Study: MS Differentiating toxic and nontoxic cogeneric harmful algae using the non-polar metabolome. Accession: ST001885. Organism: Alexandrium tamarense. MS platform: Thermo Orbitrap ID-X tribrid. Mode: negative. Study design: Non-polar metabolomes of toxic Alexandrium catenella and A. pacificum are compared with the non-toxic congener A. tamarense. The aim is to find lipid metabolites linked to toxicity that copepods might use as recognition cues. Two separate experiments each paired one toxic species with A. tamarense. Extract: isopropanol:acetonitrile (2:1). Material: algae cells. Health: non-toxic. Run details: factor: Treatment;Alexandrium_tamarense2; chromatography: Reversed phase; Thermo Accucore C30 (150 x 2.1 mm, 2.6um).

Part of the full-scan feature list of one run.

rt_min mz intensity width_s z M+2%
0.86 357.069 8.9e5 7 - -
0.86 285.098 8.5e5 9 - -
0.86 361.142 7.9e5 8 - -
0.86 509.253 7.5e5 7 - -
0.86 565.242 7.4e5 10 - -
0.86 441.109 7.2e5 6 - -
0.86 393.150 7.2e5 7 - -
0.86 509.181 7.1e5 7 - -
0.86 561.247 7.0e5 7 - -
0.86 465.209 6.5e5 8 - -
0.86 277.085 6.5e5 7 - -
0.86 575.226 6.3e5 4 - -
0.86 561.210 5.8e5 4 - -
0.86 643.297 5.1e5 12 - -
0.87 389.137 1.2e6 9 - -
0.87 523.233 1.1e6 9 - -
0.87 421.200 1.1e6 8 - -
0.87 347.126 1.0e6 9 - -
0.87 465.227 9.3e5 10 - -
0.87 403.153 9.0e5 9 - -
0.87 409.181 8.6e5 8 - -
0.87 381.150 8.5e5 9 - -
0.87 439.174 8.2e5 10 - -
0.87 521.253 7.7e5 9 - -
0.87 613.286 7.3e5 11 - -
0.87 437.177 7.2e5 9 - -
0.87 281.140 7.1e5 9 - -
0.87 431.148 6.6e5 8 - -
0.87 402.185 6.0e5 9 - -
0.88 339.181 1.3e6 12 - -
0.88 505.222 1.3e6 9 - -
0.88 481.185 1.0e6 9 - -
0.88 549.248 8.2e5 8 - -
0.88 193.816 7.9e5 8 - -
0.88 407.166 6.7e5 5 - -
0.88 671.328 6.1e5 10 - -
0.88 607.252 5.4e5 5 - -
0.88 343.053 4.9e5 3 - -
0.89 491.206 1.2e6 9 - -
0.89 455.193 1.1e6 10 - -
